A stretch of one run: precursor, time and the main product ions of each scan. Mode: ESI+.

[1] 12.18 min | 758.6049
strong (>30%): 184.0845
medium (5-30%): 758.6036 185.0857
weak (<5%): 125.0060 186.0869

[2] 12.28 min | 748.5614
strong (>30%): 184.0825 605.5784 385.2930 606.5825
medium (5-30%): 607.5839 339.3037 364.2789 265.2656 386.2964 609.5534 308.3082 746.6367 310.3226 279.2815
weak (<5%): 604.5593 267.2809 95.0897 185.0858 266.2990 607.5359 137.1400 280.2840

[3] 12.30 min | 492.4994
strong (>30%): 236.2476 264.2809
medium (5-30%): 265.2834 254.2610 252.2810 282.2925 237.2497 224.2434 228.2434 192.9849 101.0848 184.0716 107.0959 108.0870 250.2675 228.9436 354.1246 365.3100 135.1185 490.2439 121.1024 147.8475

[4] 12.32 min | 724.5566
strong (>30%): 361.2892 184.0814
medium (5-30%): 364.2763 362.2926 203.1882 279.2789 185.0844 266.2954 269.2379 583.5315 133.1067 171.1234 175.1549 131.0927
weak (<5%): 107.0909 121.1071 145.1076 163.1552 135.1234 129.0609 363.2986 95.0901

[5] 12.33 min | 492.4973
strong (>30%): 264.2799 236.2471
medium (5-30%): 224.2505 254.2575 237.2484 282.2972 228.2470 474.4993 252.2909 233.0330 126.0424 252.3145 405.2041 133.1082 253.2784 335.1972 184.0784 250.9176 109.0911 393.9871 265.2799 353.1585

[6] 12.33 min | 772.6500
strong (>30%): 184.0816
medium (5-30%): 385.2901 185.0844
weak (<5%): 772.6526 390.2917 386.2913 125.0065 631.5940 633.5461 186.0868 632.5956 292.3106 597.5137 119.0906 385.3510 758.5954 634.5521 146.9859 196.0814 185.1376 107.0891 143.0928

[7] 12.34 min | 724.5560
strong (>30%): 361.2881 184.0812 364.2769
medium (5-30%): 362.2915 266.2957 203.1877 279.2788 583.5323 185.0842 269.2362 330.2917 121.1064 365.2794 105.0743 119.0907 287.2472 131.0905 280.2828 133.1073 107.0902
weak (<5%): 135.1221 147.1234

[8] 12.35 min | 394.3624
strong (>30%): 394.3629
medium (5-30%): 134.1019
weak (<5%): 323.2707 322.2685 133.0939 324.2782 274.0475 117.0805 269.2381 134.1227 210.1353 283.2416 96.0912 122.9792 184.0799 289.9211 341.1331 179.0274 179.1152 124.9689 230.0505 233.0662

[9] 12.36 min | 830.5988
strong (>30%): 184.0811 647.5267
medium (5-30%): 146.9883 830.5982 648.5262 771.5238 185.0832 772.5266
weak (<5%): 625.5459 203.1839 649.5268 626.5516 339.3033 125.0049 117.0737 773.5264 361.2847 111.1226 489.2563 650.5357 340.3121 526.3473

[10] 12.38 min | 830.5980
strong (>30%): 184.0811
medium (5-30%): 146.9879 647.5279 830.5997 771.5221
weak (<5%): 649.5267 772.5291 648.5279 125.0054 185.0867 626.5376 773.5474 183.8439 91.8750 339.3070 489.2518 165.0195 131.0952 504.3716 340.3050 123.1203 186.0811

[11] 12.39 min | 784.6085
strong (>30%): 184.0814
medium (5-30%): 185.0821 784.6054 125.0038
weak (<5%): 186.0826 104.1097

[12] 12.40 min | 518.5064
strong (>30%): 262.2593
medium (5-30%): 263.2615 250.2611 280.2680 184.0815 281.2782 256.2728 417.0349 262.3094 160.9774 501.3344 51.9093 264.3189
weak (<5%): 282.2874 156.0944 170.1974 264.2830 121.1044 124.1220 137.9118 251.9067 515.3843

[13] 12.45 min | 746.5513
strong (>30%): 184.0689
medium (5-30%): 605.5328 606.5359 602.5082 387.2795 746.5488 361.2643 185.0717
weak (<5%): 124.9974 601.5041 265.2447 603.5145 364.2516 607.5428 279.2619 109.0989 308.2860 390.2682 121.0980 339.2836 164.0040 119.0830

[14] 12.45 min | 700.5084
strong (>30%): 337.2647
medium (5-30%): 338.2677 364.2513 279.2599 339.2773 266.2762 184.0686 560.4904 559.4941
weak (<5%): 135.1127 121.0988 263.2307 561.5074 306.2724 311.2503 438.2798 109.1002 95.0829 261.2486 365.2549 313.2634 107.0852

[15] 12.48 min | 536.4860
strong (>30%): 262.2451 264.2592
medium (5-30%): 282.2695 252.2604 263.2472 236.2318 265.2642 250.2485 280.2592 518.4724
weak (<5%): 237.2386 192.2116 534.4552 209.2052 504.2787 133.1720 168.1712 262.2958 430.1795 498.4705 94.0648 190.1667

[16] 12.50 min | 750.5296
strong (>30%): 361.2682 184.0703 387.2825 362.2700
medium (5-30%): 390.2701 185.0740 203.1765 391.2724 609.5134 606.5429 388.2853 133.0988 292.2958 269.2218 330.2736 119.0837 147.1138 611.5240 364.2554 305.2790 107.0836 121.0988

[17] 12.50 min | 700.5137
strong (>30%): 337.2679
medium (5-30%): 338.2713 364.2542 279.2634 365.2572 266.2802 559.4963 339.2779 109.0988
weak (<5%): 123.1150 263.2317 280.2665 135.1129 306.2746 95.0847 163.1460 175.1460 111.1143 313.2661 161.1308 121.0967 133.0961

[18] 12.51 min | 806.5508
strong (>30%): 184.0706
medium (5-30%): 146.9796 806.5515 623.4880 747.4803 601.5057 748.4823
weak (<5%): 624.4921 185.0725 625.4954 602.5089 124.9979 749.4815 265.2499 465.2272 526.3204 109.0999 751.5061

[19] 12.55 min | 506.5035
strong (>30%): 250.2594 264.2745
medium (5-30%): 269.2713 251.2626 268.2714 238.2586 212.2431 239.2720 252.2797 255.9569 250.3114 251.2111 363.2981 430.2435 503.5111 111.0850 237.2409 257.3070 267.2246 190.8408 256.2559 256.9500

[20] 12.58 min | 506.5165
strong (>30%): 250.2645
medium (5-30%): 264.2797 251.2675 268.2778 238.2642 252.2762 236.2471 239.2699
weak (<5%): 265.2835 266.2961 269.2841 256.2765 282.2923 109.1073 220.0922 253.2801 180.8898 130.0830 476.5045 125.8713 240.2567 92.0625

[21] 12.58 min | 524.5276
strong (>30%): 250.2652
medium (5-30%): 268.2764 264.2808 251.2682 238.2639
weak (<5%): 265.2850 269.2790 282.2926 506.5172 252.2764 239.2668 256.2760 236.2492 121.1059

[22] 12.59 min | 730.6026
strong (>30%): 339.3048 184.0817 337.2902 589.5449
medium (5-30%): 340.3088 392.3094 338.2928 307.3112 587.5588 590.5476 308.3096 586.5519 294.3281 95.0911 393.3132 247.2516 585.5556 591.5535
weak (<5%): 161.1394 362.2897 263.2483 151.1513

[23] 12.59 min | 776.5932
strong (>30%): 184.0821 387.3056
medium (5-30%): 361.2904 388.3094 337.2881 389.3215 185.0848 390.2953 339.3065 292.3151 416.3156 105.0752 632.6000 107.0896 338.2900 721.5110 203.1856 362.2910 391.2969 635.5664 119.0906 774.5665

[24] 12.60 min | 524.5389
strong (>30%): 250.2707
medium (5-30%): 251.2730 268.2825 264.2873 238.2689
weak (<5%): 282.2982 265.2908 269.2857 236.2543 239.2724 256.2802 506.5284 252.2806

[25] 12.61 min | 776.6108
strong (>30%): 184.0863 387.3148
medium (5-30%): 361.2993 185.0889 203.1922 389.3277 388.3228 339.3099 637.5959 337.2958 146.9929 390.3067 416.3181 385.2966 119.0897 133.1111
weak (<5%): 335.3521 420.3522 773.6547 204.1941 135.1261 164.0217

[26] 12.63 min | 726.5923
strong (>30%): 337.2969 361.2981
medium (5-30%): 339.3120 338.2996 390.3036 585.5631 364.2878 362.3009 266.3037 589.5617 586.5655 279.2877 391.3056 587.5760 203.1947 306.3029 105.0767 135.1267 363.3110 392.3190 133.1099
weak (<5%): 121.1100

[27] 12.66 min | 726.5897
strong (>30%): 337.2964 339.3109
medium (5-30%): 361.2968 338.2996 390.3022 585.5616 363.3101 109.1089 364.2845 362.3004 279.2848 589.5556 135.1260 133.1107 95.0916 586.5647 269.2456 392.3220 203.1938 149.1427 266.3035 306.2993

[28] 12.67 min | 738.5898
strong (>30%): 184.0856
medium (5-30%): 361.2983 362.3035 378.3047 601.5578
weak (<5%): 125.0080 121.1089 185.0896 293.3054 280.3200 185.1422 269.2451 203.1905 171.1310 187.1612 597.5646 145.1149 119.0935 502.3587 135.1253 109.1117 137.1367

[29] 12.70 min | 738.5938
strong (>30%): 184.0863
medium (5-30%): 361.2981 378.3025 362.3050 293.3053
weak (<5%): 203.1945 601.5623 280.3173 125.0072 119.0936 330.3009 599.5708 597.5644 155.0221 133.1100 379.3062 107.0952 121.1096 109.1086 598.5712 143.0976 129.0666

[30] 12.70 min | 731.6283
strong (>30%): 339.3128 184.0862 340.3164
medium (5-30%): 392.3200 337.2962 307.3207 294.3353 589.5784 308.3188 587.5761 265.2710 306.2992 338.3016 121.1109 95.0915 109.1077 185.0907 135.1258 295.3437 590.5917 247.2592 111.1242

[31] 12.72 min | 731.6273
strong (>30%): 339.3124 184.0861
medium (5-30%): 340.3170 337.2961 392.3185 307.3212 589.5920 338.3013 294.3356 135.1255 365.3197 588.5815 393.3221 149.1428 185.0902 341.3199 306.3025 587.5787 125.1044 590.5641
weak (<5%): 177.1761 247.2614

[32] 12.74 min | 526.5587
strong (>30%): 508.5447 270.2996 256.2821 284.3172 252.2896 242.2667 266.3030
medium (5-30%): 509.5500 302.3332 288.3161 285.3217 238.2711 95.0913 282.2958 250.2704 267.3089 271.3010 257.2871 484.4532 134.9309 211.2625 265.2827

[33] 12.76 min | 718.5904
strong (>30%): 577.5614 578.5640 184.0874
medium (5-30%): 579.5665 239.2554 308.3170 265.2706 339.3143
weak (<5%): 185.0922 135.1283 121.1113 95.0931 313.2998 109.1100 282.3013 111.1280 314.2960 266.2761 454.3293 247.2600 107.0931 149.1451

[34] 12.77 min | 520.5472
strong (>30%): 264.2889
medium (5-30%): 252.2837 265.2910 184.0872 490.5331 502.5316 123.1488 266.2927 282.3006 264.1443 239.2538 263.2631 399.7423 518.4328 226.8705 98.9902 137.1075 264.8297 417.4408 449.3410 491.5436 242.2704

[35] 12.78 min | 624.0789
strong (>30%): 622.0748
medium (5-30%): 540.0451 478.0252 624.0778
weak (<5%): 558.0576 476.0295 456.0199 394.0011 331.9777 414.0087 416.0045 541.0510 351.9842 289.9633 269.9597 458.0167 311.9712

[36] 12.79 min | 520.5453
strong (>30%): 264.2874
medium (5-30%): 265.2901 252.2858 282.2992 253.2903
weak (<5%): 283.3027 256.2842 266.2936 184.0872 520.5381 236.2544 211.1023 503.5430 80.0916 139.1323 198.8323 68.0096 91.9865 157.1038 111.1196 153.0270 120.9348

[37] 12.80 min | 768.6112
strong (>30%): 184.0867 627.5780
medium (5-30%): 628.5809 341.3298 185.0891 342.3310 330.3022 629.5844
weak (<5%): 203.1936 109.1090 133.1092 361.2983 105.0776 269.2438 125.0092 267.2882 145.1122 395.3440 121.1121 482.3961 123.1255 331.3033

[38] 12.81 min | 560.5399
strong (>30%): 560.5407
weak (<5%): 542.5261 439.4748 459.3596 185.0564 145.1133 407.3088 428.9417 135.0293 149.1034 180.1516 403.3653 114.1004 300.2657 558.4560 557.5168 264.1044 558.5499 205.8615 373.0492 375.2523 473.4961

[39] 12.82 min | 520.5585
strong (>30%): 264.2928
medium (5-30%): 265.2956 282.3045 252.2911
weak (<5%): 253.2945 283.3083 266.2991 256.2870

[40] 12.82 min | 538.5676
strong (>30%): 264.2951 265.2964 282.3051
medium (5-30%): 252.2918 283.3080
weak (<5%): 520.5549 253.2950 264.8247 266.2990 256.2863 502.5436 521.5574

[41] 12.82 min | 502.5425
strong (>30%): 264.2914
medium (5-30%): 265.2936 217.1388 492.1902
weak (<5%): 213.1444 143.1018 176.0880 198.1358 157.1192 499.4670 267.3074 301.2365 393.3708 291.2906 424.3592 131.0744 263.1830 179.1584 191.1007 361.3111 454.4435 265.0081

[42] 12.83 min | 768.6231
strong (>30%): 184.0896 627.5902 628.5917 341.3351
medium (5-30%): 203.1987 342.3377 119.0970 629.5953 185.0922 330.3083 267.2943
weak (<5%): 395.3494 361.3055 109.1110 161.1104 133.1132 310.3402 269.2500 125.0098 161.1471 186.0915 171.1323

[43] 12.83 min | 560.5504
strong (>30%): 560.5499
weak (<5%): 476.3206 452.0060 413.3548 548.9896 496.4595 309.2380 508.1406 303.2721 427.0538 355.2704 463.4330 518.2817 265.1052 557.5366 416.8783 542.5624 558.5462 398.8622 504.5711 187.1696 380.8792

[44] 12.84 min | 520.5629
strong (>30%): 264.2946
medium (5-30%): 265.2978 282.3067 252.2926
weak (<5%): 283.3098 266.3007 256.2878 253.2982 236.2606 520.5588

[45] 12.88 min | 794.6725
strong (>30%): 184.0900
medium (5-30%): 654.6022 653.5963 185.0932
weak (<5%): 339.3170 185.1252 794.6616 606.6179 611.5569 607.6190 147.1241 655.6115 612.5483 353.3106 166.0832 83.0477 146.9964 133.1208 118.0941 402.3018 589.5939 761.6340

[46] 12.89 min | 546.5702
strong (>30%): 262.2770
medium (5-30%): 263.2789 264.2900 280.2858 326.2372 250.2749 284.3127 107.0970 325.2103 184.0886 195.0804 189.1049 370.2881 226.1610 290.1882 209.1375 265.0559 342.2620 147.1292 251.2782 265.2956 161.1458

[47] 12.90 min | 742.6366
strong (>30%): 184.0895 603.5845
medium (5-30%): 604.5891 265.2738
weak (<5%): 185.0917 742.6375 339.3147 308.3211 605.5948 125.0114 149.1449 247.2629 97.1093 104.1171 135.1280 266.2760 95.0952 124.0245 164.0245 186.0948 361.3023 602.5602

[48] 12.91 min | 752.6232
strong (>30%): 363.3229 389.3398 390.3116 175.1654 361.3042 611.5939 392.3222
medium (5-30%): 390.3376 364.3236 612.6009 387.3249 203.1953 145.1139 364.2895 362.3131 306.3216 147.1301 95.0959 389.2566 133.1165 155.0251 173.1455

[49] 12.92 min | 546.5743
strong (>30%): 262.2762 264.2912 263.2781
medium (5-30%): 280.2888 282.3055 283.3098 252.2896 265.2928 546.5763 250.2759 314.2261 159.8900 326.2447 114.9046 109.1078 530.5695 95.0952 101.0776 135.1270 209.2452 543.4360 189.8667

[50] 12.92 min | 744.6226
strong (>30%): 184.0906 603.5887
medium (5-30%): 604.5925 605.5995 742.6442 308.3245 185.0956 265.2788
weak (<5%): 125.0117 339.3211 135.1299 109.1119 503.3860 266.2796 137.1429 123.1263 606.6016 309.3264 121.1145 110.1143 247.2637 122.1153

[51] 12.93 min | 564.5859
strong (>30%): 262.2774 264.2929
medium (5-30%): 280.2886 263.2809 250.2757 282.3052 265.2968 252.2919 281.2915
weak (<5%): 546.5685 516.5606 284.3191 528.5630 283.3098 236.2564 266.2980 251.2783 547.5740 119.0978 237.2574 121.1129 253.2937

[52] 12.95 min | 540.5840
strong (>30%): 522.5716 284.3210 266.3087 256.2874 523.5748 264.2932
medium (5-30%): 285.3241 302.3335 257.2907 504.5599 267.3125 254.3082 265.2958 524.5776 282.3044 109.1108
weak (<5%): 540.5816 95.0944 505.5641 252.2931 286.3267 303.3379

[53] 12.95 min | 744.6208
strong (>30%): 184.0913 603.5887 604.5923
medium (5-30%): 605.5975 265.2763 339.3194 185.0920 308.3223 121.1120 742.6408 109.1109
weak (<5%): 135.1277 263.2607 247.2633 123.1279 111.1278 309.3279 149.1452 107.0951 153.1418 266.2832 606.6061

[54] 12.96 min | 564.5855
strong (>30%): 264.2931 262.2771
medium (5-30%): 282.3042 252.2923 265.2973 250.2777 236.2569 283.3083 280.2907 546.5909 263.2806 253.2921 547.5793 135.1298
weak (<5%): 229.0594 110.1081 561.5492 247.2685 281.2991 96.0896 224.2549 191.1975

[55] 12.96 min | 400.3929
strong (>30%): 400.3933
medium (5-30%): 398.3950 150.1471 184.0944 284.3010 172.1420 293.1571 354.3616 384.3681 326.8669 308.2400 125.0132 396.1723 173.1125 244.1997 217.9692 354.2381 394.7295 145.1164 309.2075 193.1457 264.2910

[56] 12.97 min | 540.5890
strong (>30%): 522.5753 284.3228 256.2889 266.3108 523.5786
medium (5-30%): 285.3258 302.3346 267.3136 257.2921 504.5623 254.3092 524.5804
weak (<5%): 109.1119 505.5663 95.0952 540.5853 264.2948 286.3292 303.3386 240.2921 123.1288 268.3166

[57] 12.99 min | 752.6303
strong (>30%): 389.3419
medium (5-30%): 390.3439 279.2969 363.3218 121.1120 175.1700 364.2952 611.5989 159.1301 387.3399 146.1126 266.3087 163.1650 124.9516 106.0848 361.3069 365.2829 358.3435 135.1268 310.3438 280.3026 307.3268

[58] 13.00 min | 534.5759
strong (>30%): 278.3133 264.2948 282.3069 280.2885
medium (5-30%): 252.2934 279.3208 522.5693 296.3182 504.5610 266.3082 172.0847 281.2909 256.2877 235.2263 531.4248 279.2709 262.2672 449.2509 502.5329 519.4413 268.3119 137.1457

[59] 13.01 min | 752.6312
strong (>30%): 389.3428 279.2900 363.3218
medium (5-30%): 361.3089 203.1921 123.1319 390.3367 391.3468 611.6004 612.5965 364.3280 93.0790 149.1464 289.3269 184.0912 91.1293 364.2968 147.1310 118.0849 121.1123 200.2418 613.6078

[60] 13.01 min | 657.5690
strong (>30%): 657.5710 317.2363
medium (5-30%): 373.2640 124.0999 179.1655 623.4814 245.1279 341.3405 293.1589 318.2411 474.3922 391.2721 143.0986 158.1714 187.1252 390.2740 483.3705 511.6511 593.6248 655.8154 235.1967 204.1283

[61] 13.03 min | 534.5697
strong (>30%): 264.2907 278.3093
medium (5-30%): 265.2929 282.3021 252.2887 250.2753 123.1281 279.3135 296.3194 531.4310 287.1349 280.2837 129.9113 236.2587 241.0461 253.2832 131.9196 283.3006 292.2607 270.0368 519.5190 262.2669

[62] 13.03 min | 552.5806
strong (>30%): 264.2913
medium (5-30%): 278.3074 282.3022 265.2948 252.2895 250.2739 534.5687 266.3039 279.3106
weak (<5%): 283.3071 270.2998 253.2948 296.3183 516.5601 535.5726 251.2744 268.2867 280.3135 269.2867 504.5507 135.1270 109.1128

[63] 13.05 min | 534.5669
strong (>30%): 264.2899
medium (5-30%): 282.3019 252.2877 265.2933 250.2725 389.2399 278.3073 270.2992 283.3077 266.2999
weak (<5%): 238.2660 123.1274 390.2424 280.2860 251.2820 296.3195 95.0945 262.2688 284.3159 502.5226 266.9834 520.5488

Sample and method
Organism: Homo sapiens
Instrument: maXis
Sample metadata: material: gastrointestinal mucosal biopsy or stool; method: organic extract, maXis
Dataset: Human dataset
Keywords: Human, Gastrointestinal tract
